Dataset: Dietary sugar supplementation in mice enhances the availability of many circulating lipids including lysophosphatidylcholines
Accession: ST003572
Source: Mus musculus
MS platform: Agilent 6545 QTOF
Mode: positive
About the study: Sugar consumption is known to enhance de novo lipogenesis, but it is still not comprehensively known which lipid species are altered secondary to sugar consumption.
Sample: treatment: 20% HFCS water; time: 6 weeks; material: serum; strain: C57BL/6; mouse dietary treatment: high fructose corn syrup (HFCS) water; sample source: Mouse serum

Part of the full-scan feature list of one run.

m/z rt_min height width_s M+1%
675.7 13.20 6.5e4 5 41
360.3 13.20 7.0e3 6 21
321.3 13.20 2.9e3 6 24
697.7 13.21 2.3e3 6 56
642.4 13.30 3.9e3 5 36
712.5 13.31 3.2e3 5 42
441.3 13.58 2.7e3 15 27
506.4 13.58 2.3e3 23 39
806.5 14.17 2.3e3 6 53
828.6 14.18 2.2e3 5 57
801.6 14.19 1.6e4 5 49
822.5 14.19 9.5e3 6 47
219.2 14.20 2.3e3 5 -
701.6 14.42 2.3e3 8 42
804.6 14.59 4.2e3 7 47
804.5 14.65 2.7e3 2 -
679.7 14.80 8.4e3 4 44
340.4 14.81 7.4e4 6 21
638.4 14.81 2.2e3 5 41
705.7 14.82 3.1e3 5 47
366.4 14.83 1.6e4 6 26
568.5 14.88 3.6e3 3 44
429.4 14.95 4.2e3 7 29
522.5 14.95 3.1e3 5 29
780.6 14.95 3.8e3 8 -
740.5 14.95 3.3e3 6 52
830.6 14.95 2.7e3 13 62
670.5 14.97 2.7e3 6 43
366.4 15.17 3.7e3 7 24
757.6 15.23 2.9e3 16 -
781.6 15.24 5.9e3 7 26
780.6 15.27 1.4e4 7 -
806.6 15.29 8.0e3 10 44
756.6 15.29 6.5e3 15 -
782.6 15.48 6.9e3 10 -
783.6 15.52 3.1e3 10 -
725.6 15.74 7.8e3 5 37
703.6 15.76 3.3e4 6 34
806.6 15.77 8.9e5 2 -
806.6 15.81 1.1e6 5 48
829.1 15.81 4.7e3 8 -
845.5 15.81 2.6e3 11 -
1612.1 15.82 9.5e3 4 104
1231.3 15.82 2.1e3 6 121
828.6 15.82 1.1e5 9 43
1634.1 15.82 4.0e3 6 118
1004.5 15.82 2.7e3 9 53
844.5 15.83 5.4e3 11 -
896.5 15.83 5.2e3 10 48
1231.8 15.83 3.6e3 6 -
913.5 15.87 2.5e3 14 50
832.6 15.91 7.0e4 2 -
870.5 15.96 2.4e3 7 -
832.6 15.97 1.6e5 4 47
854.6 15.97 2.6e4 7 44
832.6 16.08 1.4e5 3 -
729.6 16.08 2.6e3 9 48
732.6 16.09 2.9e4 5 36
909.5 16.09 2.1e4 7 44
804.6 16.10 5.0e3 2 -
988.7 16.11 2.3e3 6 52
904.6 16.12 9.2e4 5 44
627.5 16.12 7.5e4 5 35
887.6 16.12 4.8e4 5 43
974.7 16.12 4.1e3 5 60
782.6 16.16 1.5e6 4 46
764.5 16.16 5.1e3 6 46
1564.1 16.17 1.6e4 4 101
804.6 16.21 6.6e4 5 39
820.5 16.21 3.4e3 6 48
872.5 16.21 2.7e3 6 -
805.1 16.21 2.4e3 5 -
760.6 16.26 4.1e3 6 -
830.6 16.30 2.1e4 6 42
808.6 16.33 2.7e5 8 45
722.6 16.33 6.4e3 7 -
761.6 16.34 1.2e4 3 -
700.6 16.35 7.1e3 6 39
758.6 16.36 1.1e6 3 -
1566.2 16.36 3.2e3 5 92
1540.1 16.36 2.4e3 6 61
1516.1 16.37 8.9e3 5 91
759.6 16.38 4.6e5 8 24
848.5 16.39 4.7e3 12 41
1538.1 16.39 3.5e3 6 88
780.6 16.40 8.1e4 10 39
781.1 16.40 3.5e3 8 23
1159.8 16.40 2.2e3 6 -
796.5 16.41 4.0e3 12 -
785.6 16.48 7.6e4 3 -
784.6 16.50 3.1e5 3 -
821.6 16.53 2.5e3 4 -
740.5 16.55 8.5e3 4 44
820.6 16.55 6.2e3 7 48
790.6 16.55 2.8e3 15 54
822.5 16.56 5.0e3 5 43
784.6 16.57 9.7e5 7 46
806.6 16.57 2.1e5 8 42
804.6 16.57 5.5e3 9 49
782.6 16.59 4.1e4 9 35
